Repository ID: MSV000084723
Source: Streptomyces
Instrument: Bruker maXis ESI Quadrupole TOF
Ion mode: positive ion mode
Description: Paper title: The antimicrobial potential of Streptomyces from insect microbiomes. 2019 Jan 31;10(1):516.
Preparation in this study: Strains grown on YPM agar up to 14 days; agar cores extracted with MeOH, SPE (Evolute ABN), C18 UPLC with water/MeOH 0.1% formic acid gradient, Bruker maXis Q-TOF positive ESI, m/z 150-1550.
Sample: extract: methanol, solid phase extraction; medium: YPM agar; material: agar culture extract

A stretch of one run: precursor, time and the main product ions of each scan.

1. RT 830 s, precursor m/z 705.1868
- 207.0333 <3>
- 223.0644 <4>
- 266.9991 <8>
- 267.9993 <3>
- 281.0513 <9>
- 282.0513 <6>
- 283.0488 <3>
- 341.0177 <8>
- 342.0174 <4>
- 343.0152 <3>
- 355.0690 <16>
- 356.0698 <10>
- 357.0672 <8>
- 705.1884 <100>

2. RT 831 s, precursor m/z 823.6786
- 179.0016 <1>
- 769.6745 <2>
- 770.6736 <2>
- 771.6753 <1>
- 772.6730 <1>
- 823.6804 <100>

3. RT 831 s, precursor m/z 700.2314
- 207.0334 <15>
- 223.0643 <17>
- 266.9994 <37>
- 267.9991 <9>
- 281.0513 <45>
- 282.0512 <12>
- 299.0613 <7>
- 341.0174 <47>
- 342.0178 <11>
- 355.0696 <100>
- 356.0700 <23>
- 357.0675 <18>
- 371.1010 <7>
- 429.0874 <9>

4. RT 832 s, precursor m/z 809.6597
- 179.0029 <2>
- 180.0026 <1>
- 181.0002 <1>
- 200.9527 <1>
- 237.0797 <1>
- 445.3335 <1>
- 446.3333 <1>
- 467.1205 <1>
- 698.6201 <1>
- 769.6711 <3>
- 770.6756 <4>
- 771.6753 <3>
- 772.6732 <1>
- 809.6648 <100>

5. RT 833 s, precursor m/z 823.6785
- 179.0026 <1>
- 769.6721 <1>
- 770.6767 <1>
- 771.6758 <1>
- 823.6805 <100>

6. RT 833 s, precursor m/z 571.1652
- 190.9427 <5>
- 207.0350 <6>
- 207.0702 <10>
- 208.0323 <7>
- 208.0700 <6>
- 221.0859 <5>
- 237.0799 <100>
- 238.0810 <58>
- 239.0779 <50>
- 240.0776 <9>
- 300.9178 <5>
- 311.0984 <4>
- 313.0979 <4>
- 571.1667 <92>

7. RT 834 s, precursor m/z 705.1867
- 223.0635 <4>
- 224.0634 <4>
- 266.9996 <11>
- 267.9996 <5>
- 268.9965 <5>
- 281.0509 <14>
- 282.0512 <6>
- 341.0163 <8>
- 342.0178 <6>
- 343.0161 <6>
- 355.0692 <18>
- 356.0687 <16>
- 357.0685 <12>
- 705.1877 <100>

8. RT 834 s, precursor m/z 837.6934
- 179.0028 <1>
- 221.0840 <1>
- 222.0842 <1>
- 226.9511 <1>
- 281.0510 <1>
- 355.0686 <1>
- 356.0695 <1>
- 357.0645 <1>
- 783.6872 <13>
- 784.6898 <11>
- 785.6904 <9>
- 786.6906 <4>
- 798.7045 <1>
- 837.6956 <100>

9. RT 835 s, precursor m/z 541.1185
- 147.0680 <5>
- 207.0331 <1>
- 221.0842 <2>
- 281.0512 <15>
- 282.0519 <10>
- 283.0488 <8>
- 284.0493 <2>
- 299.0609 <2>
- 326.9654 <2>
- 327.9657 <3>
- 328.9628 <2>
- 416.0365 <2>
- 417.0353 <2>
- 541.1201 <100>

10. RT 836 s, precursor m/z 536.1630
- 147.0681 <18>
- 207.0335 <6>
- 221.0851 <10>
- 223.0646 <4>
- 265.0201 <5>
- 281.0515 <100>
- 282.0520 <20>
- 283.0490 <11>
- 299.0614 <12>
- 326.9657 <19>
- 327.9656 <5>
- 341.0176 <9>
- 415.0358 <9>
- 416.0360 <4>

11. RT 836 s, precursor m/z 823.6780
- 179.0033 <1>
- 200.9530 <1>
- 352.9131 <1>
- 769.6706 <1>
- 770.6738 <2>
- 771.6729 <1>
- 823.6804 <100>

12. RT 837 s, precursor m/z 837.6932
- 147.0677 <3>
- 207.0314 <3>
- 221.0850 <9>
- 266.9984 <3>
- 281.0508 <11>
- 282.0528 <3>
- 355.0691 <10>
- 356.0700 <6>
- 357.0673 <7>
- 783.6862 <12>
- 784.6910 <9>
- 785.6888 <7>
- 786.6907 <4>
- 837.6962 <100>

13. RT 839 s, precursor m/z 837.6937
- 207.0331 <11>
- 221.0849 <20>
- 266.9988 <8>
- 281.0509 <29>
- 282.0513 <10>
- 283.0483 <8>
- 341.0164 <12>
- 355.0692 <36>
- 356.0704 <24>
- 357.0674 <18>
- 783.6877 <14>
- 784.6909 <14>
- 785.6887 <10>
- 837.6954 <100>

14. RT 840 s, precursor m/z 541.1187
- 147.0682 <6>
- 148.0682 <2>
- 200.9528 <3>
- 221.0851 <3>
- 281.0512 <12>
- 282.0515 <13>
- 283.0489 <10>
- 284.0491 <2>
- 299.0611 <2>
- 300.0627 <2>
- 327.9667 <3>
- 328.9638 <4>
- 416.0378 <3>
- 541.1198 <100>

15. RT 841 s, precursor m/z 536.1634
- 147.0677 <30>
- 149.0471 <5>
- 207.0329 <9>
- 221.0848 <9>
- 281.0510 <100>
- 282.0513 <24>
- 283.0483 <13>
- 299.0615 <18>
- 326.9655 <22>
- 327.9659 <6>
- 328.9624 <5>
- 341.0175 <10>
- 415.0357 <12>
- 416.0356 <5>

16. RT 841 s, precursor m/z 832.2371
- 147.0678 <12>
- 207.0330 <13>
- 221.0851 <43>
- 222.0858 <7>
- 266.9989 <14>
- 281.0512 <57>
- 282.0517 <12>
- 341.0172 <22>
- 355.0695 <100>
- 356.0702 <24>
- 357.0674 <13>
- 415.0356 <15>
- 429.0872 <7>
- 783.6876 <10>

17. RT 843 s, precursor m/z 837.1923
- 221.0851 <18>
- 222.0859 <4>
- 281.0511 <22>
- 282.0515 <7>
- 283.0487 <5>
- 341.0172 <4>
- 355.0694 <64>
- 356.0702 <25>
- 357.0672 <20>
- 358.0671 <5>
- 415.0354 <5>
- 429.0877 <7>
- 430.0887 <4>
- 837.1945 <100>

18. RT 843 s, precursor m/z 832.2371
- 147.0680 <12>
- 207.0331 <11>
- 221.0851 <43>
- 222.0861 <6>
- 266.9991 <14>
- 281.0511 <57>
- 282.0516 <11>
- 283.0490 <6>
- 341.0174 <21>
- 355.0696 <100>
- 356.0701 <25>
- 357.0677 <14>
- 415.0357 <14>
- 429.0877 <6>

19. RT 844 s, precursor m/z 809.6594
- 179.0036 <1>
- 207.0331 <1>
- 237.0805 <1>
- 263.0941 <1>
- 266.9980 <2>
- 281.0493 <2>
- 341.0169 <1>
- 355.0695 <3>
- 698.6182 <1>
- 769.6713 <2>
- 770.6744 <4>
- 771.6721 <2>
- 772.6738 <2>
- 809.6641 <100>

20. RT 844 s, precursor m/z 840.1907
- 221.0848 <2>
- 281.0509 <2>
- 283.0482 <3>
- 355.0694 <3>
- 356.0708 <3>
- 357.0678 <4>
- 358.0676 <2>
- 837.1953 <100>
- 837.6958 <14>
- 838.1959 <92>
- 840.1934 <35>

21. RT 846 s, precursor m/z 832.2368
- 147.0679 <11>
- 207.0331 <12>
- 221.0850 <44>
- 222.0858 <7>
- 266.9989 <16>
- 281.0512 <55>
- 282.0515 <11>
- 341.0171 <22>
- 355.0693 <100>
- 356.0700 <26>
- 357.0673 <12>
- 415.0356 <13>
- 429.0876 <7>
- 783.6879 <6>

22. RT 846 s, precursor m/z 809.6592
- 147.0678 <1>
- 179.0027 <1>
- 200.9547 <1>
- 207.0339 <1>
- 221.0856 <2>
- 266.9980 <1>
- 281.0522 <2>
- 341.0170 <1>
- 355.0685 <3>
- 769.6713 <3>
- 770.6744 <4>
- 771.6740 <2>
- 772.6714 <1>
- 809.6648 <100>

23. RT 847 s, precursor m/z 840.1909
- 221.0848 <2>
- 281.0512 <2>
- 283.0498 <2>
- 355.0700 <3>
- 356.0701 <3>
- 357.0670 <4>
- 837.1948 <100>
- 837.6957 <14>
- 838.1959 <89>
- 840.1931 <33>

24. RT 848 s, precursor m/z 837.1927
- 221.0853 <21>
- 222.0861 <5>
- 281.0514 <25>
- 282.0519 <8>
- 283.0491 <5>
- 341.0175 <5>
- 355.0699 <69>
- 356.0703 <30>
- 357.0678 <21>
- 358.0679 <5>
- 415.0364 <4>
- 429.0875 <7>
- 430.0887 <5>
- 837.1953 <100>

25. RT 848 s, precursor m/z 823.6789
- 179.0020 <1>
- 769.6702 <1>
- 770.6736 <1>
- 771.6708 <1>
- 823.6802 <100>

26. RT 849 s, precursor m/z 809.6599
- 147.0654 <1>
- 179.0029 <2>
- 221.0849 <1>
- 266.9991 <1>
- 281.0530 <1>
- 341.0158 <1>
- 355.0709 <1>
- 417.2663 <1>
- 445.3334 <1>
- 769.6705 <3>
- 770.6763 <3>
- 771.6761 <2>
- 772.6766 <1>
- 809.6645 <100>

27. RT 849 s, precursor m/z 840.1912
- 221.0850 <4>
- 222.0865 <2>
- 281.0503 <3>
- 282.0519 <2>
- 283.0489 <3>
- 355.0691 <3>
- 356.0703 <4>
- 357.0672 <4>
- 358.0673 <3>
- 837.1946 <100>
- 837.6963 <22>
- 838.1953 <92>
- 840.1931 <35>

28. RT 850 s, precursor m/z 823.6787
- 179.0031 <1>
- 769.6720 <1>
- 770.6722 <1>
- 771.6717 <1>
- 772.6707 <1>
- 823.6804 <100>

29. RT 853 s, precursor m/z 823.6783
- 179.0020 <1>
- 200.9528 <1>
- 769.6738 <1>
- 770.6761 <1>
- 771.6802 <1>
- 823.6815 <100>

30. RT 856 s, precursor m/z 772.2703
- 147.0679 <24>
- 179.0026 <12>
- 207.0333 <52>
- 208.0339 <7>
- 221.0851 <100>
- 222.0855 <16>
- 223.0828 <7>
- 225.0434 <9>
- 239.0952 <8>
- 281.0510 <43>
- 282.0513 <8>
- 295.1031 <26>
- 355.0694 <11>
- 369.1212 <11>

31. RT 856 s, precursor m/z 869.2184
- 237.0797 <17>
- 238.0798 <4>
- 266.9984 <8>
- 281.0511 <11>
- 282.0518 <6>
- 341.0172 <10>
- 342.0176 <5>
- 343.0171 <6>
- 355.0696 <26>
- 356.0705 <11>
- 357.0680 <11>
- 429.0881 <4>
- 867.6892 <6>
- 869.2202 <100>

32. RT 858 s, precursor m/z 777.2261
- 147.0679 <17>
- 207.0332 <35>
- 208.0338 <8>
- 221.0851 <68>
- 222.0858 <16>
- 223.0825 <10>
- 266.9991 <9>
- 281.0509 <32>
- 282.0518 <10>
- 295.1028 <14>
- 341.0172 <11>
- 355.0693 <26>
- 356.0696 <9>
- 777.2273 <100>

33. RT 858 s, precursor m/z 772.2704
- 147.0679 <23>
- 179.0021 <8>
- 207.0334 <49>
- 208.0337 <7>
- 221.0853 <100>
- 222.0860 <15>
- 225.0436 <8>
- 266.9993 <7>
- 281.0513 <46>
- 282.0518 <9>
- 295.1031 <23>
- 341.0173 <10>
- 355.0694 <25>
- 369.1216 <10>

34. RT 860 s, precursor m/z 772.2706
- 147.0680 <23>
- 179.0023 <8>
- 207.0334 <47>
- 221.0853 <100>
- 222.0860 <14>
- 223.0826 <7>
- 225.0434 <9>
- 239.0954 <9>
- 281.0512 <44>
- 282.0519 <8>
- 295.1032 <23>
- 341.0169 <8>
- 355.0693 <19>
- 369.1216 <11>

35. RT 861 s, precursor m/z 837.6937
- 221.0849 <7>
- 266.9988 <3>
- 281.0514 <11>
- 282.0518 <5>
- 283.0488 <3>
- 341.0169 <5>
- 355.0690 <12>
- 356.0703 <8>
- 357.0673 <6>
- 783.6878 <13>
- 784.6906 <15>
- 785.6891 <10>
- 786.6887 <5>
- 837.6955 <100>

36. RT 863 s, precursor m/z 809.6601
- 179.0021 <2>
- 180.0031 <1>
- 193.0533 <1>
- 194.9967 <1>
- 200.9522 <1>
- 237.0805 <1>
- 417.2670 <1>
- 419.2645 <1>
- 697.6150 <1>
- 769.6723 <2>
- 770.6764 <3>
- 771.6743 <2>
- 772.6733 <1>
- 809.6647 <100>

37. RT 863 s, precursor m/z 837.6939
- 221.0848 <9>
- 222.0856 <3>
- 281.0514 <7>
- 282.0515 <3>
- 283.0492 <3>
- 341.0182 <4>
- 355.0698 <11>
- 356.0705 <9>
- 357.0693 <6>
- 783.6892 <13>
- 784.6910 <16>
- 785.6910 <9>
- 786.6904 <6>
- 837.6971 <100>

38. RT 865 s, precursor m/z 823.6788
- 179.0025 <1>
- 769.6732 <1>
- 770.6756 <1>
- 771.6733 <1>
- 823.6812 <100>

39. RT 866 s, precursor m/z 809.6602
- 164.9866 <1>
- 179.0020 <2>
- 193.0543 <1>
- 249.0785 <1>
- 445.3353 <1>
- 446.3367 <1>
- 769.6729 <3>
- 770.6756 <4>
- 771.6771 <3>
- 772.6709 <1>
- 773.6718 <1>
- 809.6649 <100>

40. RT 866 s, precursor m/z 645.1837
- 147.0699 <2>
- 207.0693 <8>
- 208.0714 <2>
- 237.0797 <92>
- 238.0802 <29>
- 239.0774 <21>
- 240.0786 <4>
- 241.0754 <2>
- 281.0515 <2>
- 282.0502 <2>
- 311.0961 <5>
- 645.1845 <100>

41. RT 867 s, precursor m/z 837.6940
- 221.0856 <6>
- 222.0854 <3>
- 266.9998 <3>
- 281.0510 <9>
- 282.0519 <3>
- 341.0177 <4>
- 355.0695 <12>
- 356.0702 <6>
- 357.0672 <7>
- 783.6883 <14>
- 784.6899 <19>
- 785.6912 <10>
- 786.6889 <5>
- 837.6959 <100>

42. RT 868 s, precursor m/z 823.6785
- 179.0035 <1>
- 769.6708 <2>
- 770.6755 <2>
- 771.6730 <1>
- 823.6812 <100>

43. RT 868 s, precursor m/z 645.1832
- 190.9424 <3>
- 200.9521 <3>
- 207.0700 <8>
- 208.0705 <3>
- 237.0799 <98>
- 238.0810 <40>
- 239.0777 <30>
- 240.0785 <7>
- 282.0506 <3>
- 311.0964 <5>
- 312.1001 <5>
- 313.0943 <3>
- 368.9069 <3>
- 645.1857 <100>

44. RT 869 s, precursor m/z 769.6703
- 147.0679 <21>
- 164.9873 <17>
- 179.0027 <54>
- 207.0335 <52>
- 221.0852 <100>
- 222.0857 <11>
- 225.0433 <12>
- 239.0957 <10>
- 249.0792 <10>
- 281.0511 <41>
- 295.1031 <27>
- 355.0689 <13>
- 369.1209 <13>
- 769.6723 <38>

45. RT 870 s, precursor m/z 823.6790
- 352.9158 <1>
- 769.6727 <1>
- 770.6750 <2>
- 771.6751 <1>
- 772.6746 <1>
- 823.6809 <100>

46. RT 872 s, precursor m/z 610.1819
- 147.0680 <11>
- 221.0853 <44>
- 222.0859 <6>
- 266.9996 <51>
- 267.9995 <9>
- 281.0515 <37>
- 282.0518 <8>
- 285.0096 <8>
- 326.9656 <7>
- 355.0698 <100>
- 356.0703 <24>
- 357.0677 <13>
- 400.9841 <17>
- 415.0364 <6>

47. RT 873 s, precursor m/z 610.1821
- 147.0680 <10>
- 221.0855 <46>
- 222.0861 <6>
- 266.9996 <55>
- 267.9999 <9>
- 281.0515 <38>
- 282.0519 <8>
- 285.0099 <6>
- 326.9655 <8>
- 355.0700 <100>
- 356.0706 <23>
- 357.0679 <13>
- 400.9843 <16>
- 415.0360 <6>

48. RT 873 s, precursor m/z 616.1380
- 221.0848 <8>
- 222.0860 <4>
- 223.0828 <5>
- 266.9994 <9>
- 268.0000 <6>
- 268.9966 <7>
- 281.0510 <7>
- 282.0519 <4>
- 283.0486 <5>
- 355.0691 <10>
- 356.0699 <9>
- 357.0675 <13>
- 358.0677 <5>
- 616.1394 <100>

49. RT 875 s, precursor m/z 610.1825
- 147.0681 <13>
- 221.0852 <45>
- 266.9996 <52>
- 267.9994 <11>
- 268.9970 <6>
- 281.0513 <40>
- 282.0520 <8>
- 285.0098 <8>
- 326.9654 <8>
- 355.0698 <100>
- 356.0705 <25>
- 357.0678 <15>
- 400.9839 <17>
- 415.0360 <6>

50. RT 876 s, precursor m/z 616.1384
- 147.0681 <5>
- 221.0853 <8>
- 222.0859 <5>
- 223.0829 <5>
- 266.9996 <8>
- 268.0000 <6>
- 268.9971 <8>
- 281.0510 <6>
- 283.0487 <6>
- 355.0698 <9>
- 356.0702 <12>
- 357.0678 <14>
- 358.0679 <5>
- 616.1395 <100>

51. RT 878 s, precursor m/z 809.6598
- 164.9866 <1>
- 179.0025 <2>
- 193.0508 <1>
- 200.9532 <1>
- 237.0782 <1>
- 249.0789 <1>
- 445.3336 <1>
- 698.6203 <1>
- 769.6743 <3>
- 770.6769 <5>
- 771.6762 <4>
- 772.6744 <2>
- 807.7064 <1>
- 809.6653 <100>

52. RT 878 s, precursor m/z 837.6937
- 221.0853 <3>
- 281.0507 <3>
- 283.0496 <2>
- 341.0183 <2>
- 355.0707 <5>
- 356.0698 <3>
- 357.0667 <2>
- 415.0337 <2>
- 783.6888 <17>
- 784.6911 <19>
- 785.6917 <11>
- 786.6922 <5>
- 787.6946 <2>
- 837.6970 <100>

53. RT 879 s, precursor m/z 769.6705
- 147.0682 <11>
- 164.9874 <32>
- 179.0026 <100>
- 180.0029 <18>
- 180.9820 <11>
- 194.9972 <20>
- 207.0332 <24>
- 221.0853 <51>
- 249.0803 <16>
- 263.0958 <16>
- 281.0511 <21>
- 295.1031 <14>
- 417.2666 <15>
- 769.6730 <68>

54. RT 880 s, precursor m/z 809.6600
- 179.0027 <2>
- 180.0010 <1>
- 180.9990 <1>
- 237.0797 <1>
- 263.0953 <1>
- 431.2812 <1>
- 445.3344 <1>
- 447.3318 <1>
- 698.6173 <1>
- 769.6699 <3>
- 770.6754 <5>
- 771.6731 <2>
- 772.6756 <1>
- 809.6642 <100>

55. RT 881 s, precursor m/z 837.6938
- 179.0030 <1>
- 221.0849 <2>
- 281.0511 <3>
- 341.0165 <1>
- 342.0177 <1>
- 343.0149 <2>
- 355.0688 <3>
- 356.0702 <3>
- 357.0691 <1>
- 783.6876 <17>
- 784.6901 <17>
- 785.6921 <12>
- 786.6911 <3>
- 837.6963 <100>

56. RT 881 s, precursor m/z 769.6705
- 147.0679 <16>
- 164.9869 <36>
- 179.0021 <100>
- 180.0027 <14>
- 194.9973 <15>
- 207.0335 <25>
- 221.0852 <45>
- 249.0791 <15>
- 263.0950 <14>
- 281.0509 <17>
- 295.1028 <16>
- 369.1215 <8>
- 417.2666 <13>
- 769.6720 <70>

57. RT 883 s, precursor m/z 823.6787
- 179.0025 <1>
- 769.6708 <1>
- 770.6745 <1>
- 771.6757 <1>
- 772.6761 <1>
- 823.6808 <100>

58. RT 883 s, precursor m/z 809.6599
- 164.9875 <1>
- 179.0024 <2>
- 180.0003 <1>
- 180.9995 <1>
- 237.0792 <1>
- 445.3336 <1>
- 446.3360 <1>
- 447.3335 <1>
- 697.6112 <1>
- 769.6718 <4>
- 770.6749 <4>
- 771.6749 <4>
- 772.6736 <1>
- 809.6652 <100>

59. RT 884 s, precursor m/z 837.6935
- 179.0012 <1>
- 221.0852 <1>
- 281.0514 <2>
- 282.0522 <1>
- 343.0128 <1>
- 355.0710 <2>
- 356.0706 <2>
- 357.0680 <1>
- 783.6865 <18>
- 784.6896 <19>
- 785.6901 <13>
- 786.6916 <5>
- 787.6889 <2>
- 837.6960 <100>

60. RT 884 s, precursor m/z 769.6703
- 147.0676 <19>
- 164.9870 <32>
- 179.0025 <100>
- 180.0021 <20>
- 180.9998 <9>
- 194.9971 <18>
- 207.0327 <40>
- 221.0848 <61>
- 249.0799 <20>
- 263.0950 <13>
- 281.0506 <26>
- 295.1025 <21>
- 417.2664 <13>
- 769.6723 <79>

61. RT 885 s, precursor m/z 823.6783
- 179.0027 <1>
- 769.6744 <1>
- 770.6740 <2>
- 771.6721 <1>
- 772.6756 <1>
- 823.6810 <100>

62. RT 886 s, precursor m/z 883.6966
- 226.9523 <7>
- 478.8841 <3>
- 530.4247 <5>
- 771.6707 <3>
- 772.6736 <3>
- 783.6874 <5>
- 810.6674 <8>
- 811.6642 <4>
- 812.6613 <3>
- 880.7106 <6>
- 881.7039 <64>
- 883.7014 <100>

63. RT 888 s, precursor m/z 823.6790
- 179.0020 <1>
- 769.6710 <2>
- 770.6754 <2>
- 771.6743 <2>
- 772.6749 <1>
- 823.6811 <100>

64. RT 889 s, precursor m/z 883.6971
- 221.0845 <3>
- 341.0177 <4>
- 519.3867 <4>
- 520.3885 <3>
- 530.4296 <3>
- 538.3998 <3>
- 771.6705 <3>
- 783.6851 <4>
- 789.6696 <3>
- 811.6757 <4>
- 812.6718 <6>
- 880.7067 <4>
- 881.7049 <58>
- 883.7016 <100>

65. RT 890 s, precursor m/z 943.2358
- 221.0847 <6>
- 237.0803 <27>
- 266.9998 <10>
- 281.0505 <19>
- 282.0520 <6>
- 341.0174 <22>
- 342.0173 <11>
- 343.0148 <9>
- 355.0692 <45>
- 356.0695 <22>
- 357.0674 <16>
- 429.0887 <9>
- 431.0852 <7>
- 943.2388 <100>

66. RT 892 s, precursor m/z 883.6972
- 200.9522 <4>
- 226.9508 <4>
- 281.0505 <3>
- 519.3858 <3>
- 537.3918 <3>
- 771.6685 <3>
- 772.6735 <4>
- 783.6882 <6>
- 810.6691 <3>
- 811.6689 <5>
- 812.6684 <3>
- 880.7075 <5>
- 881.7039 <50>
- 883.7010 <100>

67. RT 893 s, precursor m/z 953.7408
- 179.0027 <4>
- 193.0568 <5>
- 200.9534 <4>
- 226.9535 <5>
- 237.0799 <6>
- 297.2979 <7>
- 298.2996 <3>
- 311.3122 <4>
- 445.3363 <3>
- 529.4269 <5>
- 530.4271 <3>
- 780.9341 <4>
- 949.2347 <3>
- 953.7441 <100>

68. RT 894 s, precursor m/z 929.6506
- 200.9542 <3>
- 203.1284 <3>
- 213.2049 <2>
- 263.0958 <4>
- 277.1479 <3>
- 297.2947 <5>
- 298.2974 <4>
- 324.0970 <2>
- 337.1119 <3>
- 371.3127 <2>
- 925.7079 <4>
- 926.7095 <3>
- 929.6526 <100>

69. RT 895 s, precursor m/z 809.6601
- 179.0024 <2>
- 193.0549 <1>
- 226.9531 <1>
- 237.0796 <1>
- 263.0970 <1>
- 431.2841 <1>
- 445.3337 <1>
- 446.3382 <1>
- 699.6191 <1>
- 769.6727 <5>
- 770.6749 <5>
- 771.6756 <3>
- 772.6786 <2>
- 809.6655 <100>

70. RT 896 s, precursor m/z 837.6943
- 179.0026 <2>
- 216.9424 <1>
- 226.9511 <1>
- 281.0533 <1>
- 355.0679 <1>
- 356.0693 <1>
- 783.6885 <19>
- 783.7761 <1>
- 784.6908 <22>
- 785.6907 <15>
- 786.6949 <5>
- 787.6904 <1>
- 788.6894 <1>
- 837.6968 <100>

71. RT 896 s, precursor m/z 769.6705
- 164.9873 <25>
- 179.0025 <100>
- 180.0029 <14>
- 180.9813 <9>
- 180.9999 <10>
- 194.9970 <21>
- 207.0325 <9>
- 221.0854 <11>
- 249.0793 <14>
- 263.0954 <14>
- 281.0510 <10>
- 417.2668 <15>
- 431.2809 <7>
- 769.6722 <78>

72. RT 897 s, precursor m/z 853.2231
- 223.0644 <5>
- 266.9991 <9>
- 281.0510 <12>
- 282.0516 <5>
- 283.0485 <5>
- 341.0176 <15>
- 342.0175 <9>
- 343.0160 <7>
- 355.0692 <39>
- 356.0698 <19>
- 357.0676 <13>
- 371.1000 <7>
- 429.0872 <4>
- 853.2258 <100>

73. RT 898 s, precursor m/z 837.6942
- 179.0027 <1>
- 200.9558 <1>
- 281.0543 <1>
- 343.0161 <1>
- 355.0688 <1>
- 357.0683 <1>
- 531.4033 <1>
- 783.6875 <20>
- 784.6900 <20>
- 784.7709 <1>
- 785.6899 <13>
- 786.6934 <6>
- 787.6970 <2>
- 837.6956 <100>

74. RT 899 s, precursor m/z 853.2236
- 207.0331 <5>
- 266.9982 <14>
- 281.0518 <17>
- 282.0515 <6>
- 341.0170 <23>
- 342.0172 <10>
- 343.0164 <6>
- 355.0691 <41>
- 356.0699 <19>
- 357.0669 <12>
- 371.1013 <6>
- 429.0874 <7>
- 851.7115 <6>
- 853.2252 <100>

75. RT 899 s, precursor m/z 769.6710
- 164.9873 <26>
- 165.9868 <5>
- 179.0026 <100>
- 180.0031 <12>
- 180.9814 <5>
- 181.0000 <8>
- 194.9971 <16>
- 207.0331 <7>
- 221.0852 <8>
- 249.0795 <20>
- 263.0949 <12>
- 417.2657 <15>
- 431.2811 <7>
- 769.6726 <67>

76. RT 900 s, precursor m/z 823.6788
- 179.0020 <1>
- 769.6720 <2>
- 770.6736 <2>
- 771.6761 <1>
- 823.6806 <100>

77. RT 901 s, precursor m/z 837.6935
- 179.0032 <1>
- 180.0022 <1>
- 221.0856 <1>
- 263.0952 <1>
- 281.0501 <2>
- 341.0150 <1>
- 355.0677 <1>
- 531.4055 <1>
- 783.6881 <18>
- 784.6910 <19>
- 785.6905 <15>
- 786.6910 <6>
- 787.6868 <2>
- 837.6966 <100>

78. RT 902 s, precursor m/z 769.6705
- 164.9867 <32>
- 165.9866 <5>
- 179.0026 <100>
- 180.0029 <13>
- 180.9989 <8>
- 194.9968 <13>
- 207.0326 <5>
- 221.0852 <6>
- 249.0795 <13>
- 263.0948 <11>
- 417.2668 <9>
- 418.2688 <5>
- 431.2808 <7>
- 769.6726 <55>

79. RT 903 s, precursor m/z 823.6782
- 179.0020 <1>
- 769.6725 <1>
- 770.6752 <1>
- 771.6750 <1>
- 772.6721 <1>
- 823.6807 <100>

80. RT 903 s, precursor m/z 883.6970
- 193.0500 <3>
- 200.9537 <4>
- 226.9524 <4>
- 267.1070 <4>
- 478.8792 <3>
- 771.6678 <4>
- 773.6739 <3>
- 783.6874 <6>
- 810.6708 <4>
- 811.2169 <5>
- 811.6677 <7>
- 880.7233 <4>
- 881.7068 <52>
- 883.7017 <100>

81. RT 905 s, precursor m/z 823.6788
- 179.0011 <1>
- 769.6725 <2>
- 770.6746 <2>
- 771.6744 <1>
- 772.6782 <1>
- 823.6804 <100>

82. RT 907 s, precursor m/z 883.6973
- 158.9668 <4>
- 200.9543 <3>
- 226.9530 <3>
- 519.3880 <3>
- 520.3890 <3>
- 546.8649 <4>
- 772.6742 <4>
- 783.6893 <4>
- 810.6666 <4>
- 811.6656 <4>
- 812.6584 <3>
- 880.7043 <3>
- 881.7058 <52>
- 883.7006 <100>

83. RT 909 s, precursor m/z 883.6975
- 158.9656 <3>
- 174.9544 <4>
- 226.9529 <4>
- 519.3845 <3>
- 770.6843 <3>
- 772.6690 <5>
- 783.6967 <3>
- 810.6686 <3>
- 811.6649 <6>
- 812.6653 <3>
- 880.7007 <6>
- 881.7041 <68>
- 883.7014 <100>

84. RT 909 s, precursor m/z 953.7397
- 179.0016 <3>
- 200.9521 <3>
- 226.9518 <3>
- 237.0796 <3>
- 297.2977 <6>
- 311.3163 <3>
- 315.3044 <3>
- 329.3220 <3>
- 529.4292 <3>
- 530.4368 <5>
- 698.6252 <3>
- 769.6754 <3>
- 953.7429 <100>

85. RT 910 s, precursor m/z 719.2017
- 207.0336 <3>
- 207.0695 <6>
- 208.0695 <2>
- 221.0846 <4>
- 237.0798 <100>
- 238.0806 <37>
- 239.0774 <20>
- 240.0776 <4>
- 241.0736 <2>
- 310.9272 <2>
- 311.0990 <6>
- 312.0980 <3>
- 615.4995 <4>
- 719.2037 <94>

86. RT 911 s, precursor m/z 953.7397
- 158.9649 <3>
- 200.9538 <4>
- 226.9528 <3>
- 237.0785 <5>
- 297.2961 <6>
- 311.3129 <5>
- 315.3087 <4>
- 381.3901 <3>
- 445.3318 <3>
- 446.3342 <3>
- 519.3204 <3>
- 529.4282 <4>
- 949.7188 <3>
- 953.7446 <100>

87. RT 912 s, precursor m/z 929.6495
- 179.0028 <3>
- 200.9538 <5>
- 203.1278 <4>
- 214.2064 <3>
- 226.9521 <3>
- 277.1466 <4>
- 297.2952 <4>
- 323.0973 <3>
- 361.2380 <5>
- 520.8708 <3>
- 529.4247 <4>
- 925.7086 <4>
- 926.7238 <3>
- 929.6534 <100>

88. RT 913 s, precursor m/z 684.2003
- 147.0680 <12>
- 207.0335 <21>
- 221.0853 <30>
- 266.9993 <17>
- 281.0512 <16>
- 341.0176 <100>
- 342.0182 <22>
- 343.0157 <14>
- 355.0696 <33>
- 356.0702 <9>
- 359.0276 <11>
- 400.9841 <9>
- 429.0879 <19>
- 430.0885 <8>

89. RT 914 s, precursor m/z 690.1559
- 147.0681 <4>
- 207.0334 <4>
- 221.0849 <7>
- 266.9989 <3>
- 281.0517 <3>
- 341.0179 <11>
- 342.0177 <10>
- 343.0160 <11>
- 344.0155 <4>
- 355.0693 <3>
- 356.0704 <3>
- 357.0681 <4>
- 431.0869 <3>
- 690.1583 <100>

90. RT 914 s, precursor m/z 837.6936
- 179.0016 <1>
- 200.9533 <1>
- 226.9517 <1>
- 263.0960 <1>
- 783.6882 <16>
- 783.8431 <1>
- 784.6910 <17>
- 785.6921 <10>
- 786.6924 <6>
- 787.6912 <1>
- 788.6926 <1>
- 797.7029 <1>
- 799.7007 <1>
- 837.6974 <100>

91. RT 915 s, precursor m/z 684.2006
- 147.0681 <13>
- 207.0333 <22>
- 221.0853 <30>
- 266.9993 <16>
- 281.0513 <18>
- 341.0176 <100>
- 342.0179 <27>
- 343.0155 <13>
- 355.0696 <31>
- 356.0701 <8>
- 359.0284 <12>
- 400.9842 <9>
- 429.0878 <20>
- 430.0888 <7>
